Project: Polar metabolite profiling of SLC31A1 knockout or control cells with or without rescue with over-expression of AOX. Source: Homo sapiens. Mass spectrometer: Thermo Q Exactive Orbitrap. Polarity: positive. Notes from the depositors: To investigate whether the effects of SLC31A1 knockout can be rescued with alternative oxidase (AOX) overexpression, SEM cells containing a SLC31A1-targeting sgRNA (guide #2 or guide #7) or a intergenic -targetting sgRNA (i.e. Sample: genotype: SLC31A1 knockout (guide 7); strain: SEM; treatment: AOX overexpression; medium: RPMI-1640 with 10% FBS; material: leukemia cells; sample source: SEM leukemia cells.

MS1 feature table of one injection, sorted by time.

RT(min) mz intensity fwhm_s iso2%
18.08 128.938 1.6e5 15 -
18.08 90.091 1.4e5 12 -
18.08 172.153 9.8e4 117 -
18.08 315.905 8.3e4 10 -
18.08 88.112 7.7e4 69 -
18.10 128.970 2.3e5 21 -
18.10 329.004 1.3e5 120 -
18.10 194.118 1.1e5 118 -
18.10 74.060 6.8e4 116 -
18.12 123.055 2.4e5 114 -
18.12 226.937 1.2e5 15 -
18.15 180.964 2.9e5 28 -
18.15 186.944 1.5e5 18 -
18.15 170.096 1.3e5 7 -
18.15 735.803 1.0e5 10 -
18.15 175.090 7.7e4 9 -
18.15 141.139 6.7e4 31 -
18.20 140.972 2.8e5 33 -
18.20 914.758 1.2e5 6 -
18.20 757.781 1.0e5 9 -
18.20 433.330 9.4e4 113 -
18.20 178.123 7.5e4 15 -
18.20 206.943 6.5e4 13 -
18.22 754.777 1.8e5 9 -
18.22 798.742 1.6e5 13 -
18.22 984.744 1.3e5 9 -
18.22 780.705 1.2e5 7 -
18.22 704.802 1.1e5 6 -
18.22 147.168 9.3e4 13 -
18.22 144.982 9.3e4 110 -
18.22 212.212 8.8e4 18 -
18.22 693.809 7.5e4 7 -
18.22 714.734 6.7e4 9 -
18.22 970.658 6.7e4 21 -
18.22 210.196 4.4e4 10 -
18.25 586.819 3.4e5 10 -
18.25 608.802 3.3e5 12 -
18.25 630.780 2.6e5 12 -
18.25 608.776 2.5e5 13 -
18.25 674.740 2.1e5 12 -
18.25 652.764 2.1e5 15 -
18.25 146.931 1.5e5 6 -
18.25 820.727 1.4e5 9 -
18.25 736.745 1.3e5 16 -
18.25 776.759 1.1e5 13 -
18.25 860.741 1.0e5 9 -
18.25 842.704 8.9e4 12 -
18.25 213.160 7.8e4 22 -
18.25 398.871 7.1e4 10 -
18.25 114.055 6.3e4 27 -
18.27 648.818 3.9e5 9 -
18.27 732.799 3.1e5 10 -
18.27 714.762 2.5e5 13 -
18.27 692.779 2.5e5 10 -
18.27 922.747 2.0e5 9 -
18.27 838.758 1.6e5 10 -
18.27 436.839 1.5e5 13 -
18.27 900.763 1.3e5 10 -
18.27 171.138 9.9e4 116 -
18.27 758.723 9.5e4 6 -
18.27 938.720 9.4e4 17 -
18.27 115.123 9.1e4 59 -
18.27 144.973 8.7e4 12 -
18.27 130.159 6.2e4 86 -
18.27 792.734 5.9e4 10 -
18.27 149.060 5.8e4 50 -
18.27 202.180 5.3e4 75 -
18.27 174.076 5.3e4 105 -
18.27 544.857 4.2e4 9 -
18.30 564.836 3.6e5 13 -
18.30 330.876 2.9e5 13 -
18.30 144.921 2.8e5 9 -
18.30 546.803 2.7e5 13 -
18.30 144.932 1.9e5 15 -
18.30 686.770 1.9e5 12 -
18.30 664.792 1.8e5 12 -
18.30 816.781 1.4e5 13 -
18.30 626.835 1.4e5 12 -
18.30 710.816 1.4e5 12 -
18.30 668.738 1.3e5 13 -
18.30 752.714 8.9e4 17 -
18.30 374.891 8.0e4 17 -
18.30 332.894 7.6e4 13 -
18.30 458.874 7.0e4 14 -
18.30 314.890 6.6e4 15 -
18.30 203.223 6.6e4 111 -
18.30 452.814 6.5e4 10 -
18.30 835.759 6.1e4 7 -
18.30 234.077 5.1e4 15 -
18.30 164.930 5.1e4 9 -
18.30 149.117 4.4e4 29 -
18.32 228.910 3.9e5 21 -
18.32 456.811 3.4e5 18 -
18.32 584.756 2.9e5 14 -
18.32 646.755 1.9e5 9 -
18.32 708.753 1.3e5 15 -
18.32 748.769 1.3e5 14 -
18.32 730.737 1.2e5 13 -
18.32 624.746 1.0e5 10 -
18.32 770.751 1.0e5 12 -
18.32 442.835 7.0e4 9 -
18.32 642.807 6.4e4 13 -
18.32 75.055 6.1e4 71 -
18.32 374.865 5.7e4 9 -
18.32 155.045 5.0e4 104 -
18.35 434.829 3.3e5 20 -
18.35 496.830 3.1e5 20 -
18.35 540.795 1.9e5 14 -
18.35 624.772 1.8e5 15 -
18.35 562.774 1.6e5 14 -
18.35 602.794 1.6e5 18 -
18.35 226.180 1.3e5 120 -
18.35 480.791 1.2e5 14 -
18.35 684.708 1.0e5 29 -
18.35 854.732 9.3e4 9 -
18.35 352.844 8.5e4 24 -
18.35 279.159 8.5e4 111 -
18.35 796.685 6.0e4 23 -
18.35 393.290 5.5e4 105 -
18.35 313.143 5.3e4 111 -
18.35 160.181 5.0e4 108 -
18.35 774.699 4.3e4 20 -
18.35 858.680 4.1e4 7 -
18.35 139.050 4.0e4 21 -
18.35 195.088 3.8e4 104 -
18.35 434.333 3.4e4 11 -
18.37 518.786 3.2e5 15 -
18.37 144.922 2.9e5 15 -
18.37 518.812 2.4e5 17 -
18.37 412.846 1.9e5 24 -
18.37 600.731 1.9e5 18 -
18.37 144.935 1.1e5 21 -
18.37 144.881 1.1e5 23 -
18.37 680.762 1.0e5 29 -
18.37 662.729 9.5e4 26 -
18.37 724.728 9.4e4 21 -
18.37 706.690 8.6e4 15 -
18.37 346.849 7.6e4 24 -
18.37 640.720 7.3e4 14 -
18.37 786.726 6.6e4 18 -
18.37 814.719 6.0e4 14 -
18.37 520.785 5.5e4 12 -
18.37 768.690 5.2e4 27 -
18.37 136.022 5.0e4 105 -
18.37 137.071 4.9e4 107 -
18.37 222.917 4.7e4 38 -
18.37 167.154 4.4e4 62 -
18.37 199.169 3.3e4 101 -
18.40 328.865 3.3e5 21 -
18.40 80.954 2.8e5 27 -
18.40 558.828 2.5e5 20 -
18.40 374.826 2.3e5 18 -
18.40 512.804 2.1e5 21 -
18.40 580.811 1.9e5 20 -
18.40 534.761 1.6e5 27 -
18.40 284.876 1.6e5 23 -
18.40 414.819 1.6e5 17 -
18.40 640.746 1.1e5 23 -
18.40 290.910 9.3e4 26 -
18.40 746.711 8.4e4 12 -
18.40 122.945 5.8e4 17 -
18.40 848.724 4.9e4 27 -
18.40 586.755 4.8e4 12 -
18.40 86.060 4.8e4 99 -
18.40 323.834 4.5e4 15 -
18.40 560.827 4.2e4 29 -
18.40 414.845 4.1e4 30 -
18.40 868.645 3.9e4 26 -
18.40 741.733 3.5e4 23 -
18.40 158.081 3.4e4 101 -
18.40 500.869 3.4e4 32 -
18.40 656.695 2.8e4 21 -
18.40 280.136 2.8e4 48 -
18.42 702.745 1.3e5 26 -
18.42 578.748 1.2e5 21 -
18.42 556.765 1.0e5 23 -
18.42 144.974 9.7e4 14 -
18.42 696.736 8.3e4 20 -
18.42 802.701 7.7e4 18 -
18.42 656.721 7.3e4 18 -
18.42 762.681 6.7e4 23 -
18.42 226.910 6.1e4 17 -
18.42 602.730 5.4e4 12 -
18.42 436.826 5.3e4 23 -
18.42 399.249 5.3e4 105 -
18.42 330.864 5.2e4 24 -
18.42 175.090 5.2e4 99 -
18.42 144.937 5.2e4 26 -
18.42 160.956 5.2e4 17 -
18.42 536.759 5.0e4 20 -
18.42 576.801 4.8e4 15 -
18.42 113.071 4.4e4 95 -
18.42 144.915 4.0e4 12 -
18.42 269.099 3.8e4 96 -
18.42 142.123 3.4e4 99 -
18.45 144.923 2.6e5 14 -
18.45 244.883 2.4e5 18 -
18.45 510.741 2.2e5 21 -
18.45 240.886 1.9e5 23 -
18.45 574.803 1.9e5 18 -
18.45 472.785 1.7e5 23 -
18.45 428.819 1.4e5 20 -
18.45 344.839 1.4e5 20 -
18.45 160.909 1.2e5 9 -
18.45 228.196 1.2e5 114 -
18.45 430.793 1.1e5 23 -
18.45 164.898 1.1e5 21 -
18.45 550.736 1.0e5 20 -
18.45 718.720 9.0e4 21 -
18.45 144.882 7.5e4 18 -
18.45 594.723 7.4e4 18 -
18.45 446.767 7.2e4 17 -
18.45 678.699 6.6e4 23 -
18.45 180.872 6.3e4 15 -
18.45 572.740 5.6e4 23 -
18.45 160.847 5.2e4 24 -
18.45 474.847 5.2e4 17 -
18.45 315.174 4.2e4 99 -
18.45 536.785 4.0e4 12 -
18.45 864.698 4.0e4 23 -
18.45 191.164 3.5e4 98 -
18.45 552.733 3.3e4 18 -
18.47 202.892 3.4e5 23 -
18.47 324.829 2.8e5 17 -
18.47 450.803 1.9e5 21 -
18.47 260.857 1.6e5 20 -
18.47 390.800 1.5e5 23 -
18.47 596.785 1.4e5 24 -
18.47 618.764 1.3e5 24 -
18.47 616.701 1.2e5 21 -
18.47 300.811 1.1e5 14 -
18.47 534.786 1.1e5 23 -
18.47 528.778 9.6e4 17 -
18.47 196.938 8.4e4 40 -
18.47 406.774 8.0e4 17 -
18.47 368.818 7.9e4 21 -
18.47 740.703 7.2e4 24 -
18.47 628.730 6.5e4 11 -
18.47 734.694 6.3e4 17 -
18.47 886.680 6.2e4 32 -
18.47 354.779 5.6e4 14 -
18.47 322.857 5.2e4 15 -
18.47 138.919 5.0e4 26 -
18.47 346.837 4.4e4 12 -
18.47 566.706 4.4e4 17 -
18.47 452.801 3.9e4 18 -
18.47 682.760 3.8e4 9 -
18.47 902.655 3.8e4 17 -
18.47 784.664 3.6e4 23 -
18.47 986.638 3.5e4 15 -
18.47 286.835 3.3e4 14 -
18.47 246.882 3.0e4 15 -
18.47 266.151 2.7e4 12 -
18.50 338.804 3.3e5 17 -
18.50 96.928 2.7e5 21 -
18.50 404.776 2.7e5 18 -
18.50 444.769 2.1e5 20 -
18.50 218.866 1.4e5 17 -
18.50 340.803 1.1e5 14 -
18.50 496.766 1.0e5 21 -
18.50 466.777 8.2e4 20 -
18.50 634.738 7.0e4 20 -
18.50 306.883 6.9e4 23 -
18.50 460.743 5.2e4 14 -
18.50 120.066 5.2e4 108 -
18.50 712.710 4.8e4 20 -
18.50 716.656 4.5e4 14 -
18.50 756.671 4.2e4 15 -
18.50 722.665 4.2e4 21 -
18.50 778.655 4.2e4 17 -
18.50 514.802 3.9e4 24 -
18.50 672.696 3.8e4 12 -
18.50 694.673 3.7e4 14 -
18.50 504.733 3.7e4 11 -
18.50 610.692 3.6e4 15 -
18.50 160.913 3.5e4 14 -
18.50 528.714 3.2e4 12 -
18.50 738.640 3.2e4 15 -
18.50 126.055 3.1e4 42 -
18.50 544.752 2.9e4 9 -
18.52 298.813 3.9e5 17 -
18.52 366.820 3.1e5 18 -
18.52 129.139 3.1e5 123 -
18.52 160.894 1.5e5 18 -
18.52 160.908 1.1e5 20 -
18.52 488.759 1.0e5 21 -
18.52 550.760 7.8e4 18 -
18.52 590.777 7.4e4 18 -
18.52 420.750 6.2e4 11 -
18.52 512.739 5.7e4 20 -
18.52 228.232 4.7e4 32 -
18.52 276.831 4.3e4 9 -
18.52 232.842 4.1e4 8 -
18.52 490.822 3.8e4 18 -
18.52 606.751 3.7e4 8 -
18.52 212.912 3.6e4 17 -
18.52 429.238 3.6e4 26 -
18.52 314.787 3.3e4 6 -
18.52 964.654 3.3e4 15 -
18.52 389.806 3.0e4 18 -
18.52 699.739 3.0e4 20 -
18.52 324.855 3.0e4 18 -
18.52 162.076 2.9e4 6 -
18.52 880.673 2.9e4 9 -
18.52 530.777 2.8e4 14 -
18.55 382.794 1.3e5 15 -
18.55 612.755 9.5e4 17 -
18.55 526.716 7.5e4 18 -
18.55 444.794 7.4e4 15 -
18.55 360.813 5.3e4 14 -
18.55 384.793 4.0e4 15 -
18.55 262.855 3.9e4 18 -
18.55 185.165 3.3e4 43 -
18.55 110.060 3.2e4 46 -
18.57 632.675 4.7e4 18 -
18.57 430.818 4.3e4 15 -
18.57 474.783 4.2e4 21 -
18.57 818.675 3.9e4 17 -
18.57 650.713 3.4e4 18 -
18.57 730.709 2.5e4 9 -
18.60 156.945 7.7e4 32 -
18.60 81.045 4.1e4 52 -
18.60 309.227 3.5e4 96 -
18.60 160.016 2.9e4 67 -
18.62 208.154 6.0e4 105 -
18.62 290.269 2.8e4 64 -
18.68 159.186 4.0e4 68 -
18.68 153.066 3.1e4 87 -
18.70 808.709 2.7e4 21 -
18.73 90.055 3.2e4 93 -
18.73 916.736 3.2e4 36 -
18.73 161.165 2.7e4 87 -
18.75 900.763 3.6e4 33 -
18.75 836.698 3.4e4 37 -
18.75 862.719 2.8e4 14 -
18.78 371.314 3.6e4 89 -
18.78 709.929 3.0e4 15 -
18.78 152.071 2.7e4 86 -
18.80 157.134 5.4e4 110 -
18.80 178.036 2.6e4 90 -
18.83 128.950 8.0e4 28 -
18.83 938.721 3.9e4 31 -
18.83 832.756 3.2e4 37 -
18.83 100.076 2.6e4 87 -
18.83 128.071 2.5e4 89 -
18.86 149.071 3.8e4 104 -
18.88 185.092 6.5e4 113 -
18.88 608.776 6.0e4 31 -
18.88 674.741 5.5e4 33 -
18.88 652.766 5.1e4 36 -
18.88 736.747 4.7e4 28 -
18.88 854.733 3.4e4 37 -
18.88 984.745 3.0e4 25 -
18.91 692.779 6.4e4 33 -
18.91 732.799 4.8e4 37 -
18.91 213.099 4.2e4 76 -
18.91 814.718 4.1e4 23 -
18.91 138.055 4.0e4 99 -
18.91 592.801 3.7e4 25 -
18.91 720.773 3.4e4 25 -
18.91 804.756 3.1e4 26 -
18.91 162.076 2.8e4 81 -
18.93 424.863 1.1e5 34 -
18.93 608.802 6.7e4 37 -
18.93 151.097 5.9e4 108 -
18.93 632.843 4.3e4 30 -
18.93 658.773 3.7e4 30 -
18.93 186.197 2.7e4 64 -
18.93 709.785 2.7e4 45 -
18.96 670.801 7.7e4 33 -
18.96 714.762 5.9e4 33 -
18.96 530.830 4.6e4 26 -
18.96 636.791 4.5e4 25 -
18.96 838.758 4.3e4 30 -
18.96 676.804 3.4e4 28 -
18.96 798.745 3.3e4 39 -
18.96 816.781 2.8e4 31 -
18.96 126.128 2.5e4 61 -
18.98 314.902 5.3e4 36 -
18.98 922.746 3.1e4 28 -
19.01 380.873 3.6e5 33 -
19.01 568.782 1.3e5 36 -
19.01 548.866 5.2e4 25 -
19.01 754.777 3.9e4 34 -
19.04 446.845 2.3e5 33 -
19.04 486.838 1.3e5 28 -
19.04 486.864 7.1e4 31 -
19.04 570.845 6.3e4 28 -
19.04 592.827 4.4e4 30 -
19.04 286.928 4.1e4 37 -
19.04 614.806 3.9e4 33 -
19.04 698.788 3.2e4 30 -
19.04 716.824 3.2e4 31 -
19.04 394.851 2.5e4 40 -
19.06 154.044 4.9e4 102 -
19.06 654.826 4.5e4 25 -
19.06 275.913 3.0e4 43 -
19.06 230.140 2.7e4 84 -
19.06 192.131 2.5e4 78 -
19.09 552.811 9.2e4 26 -
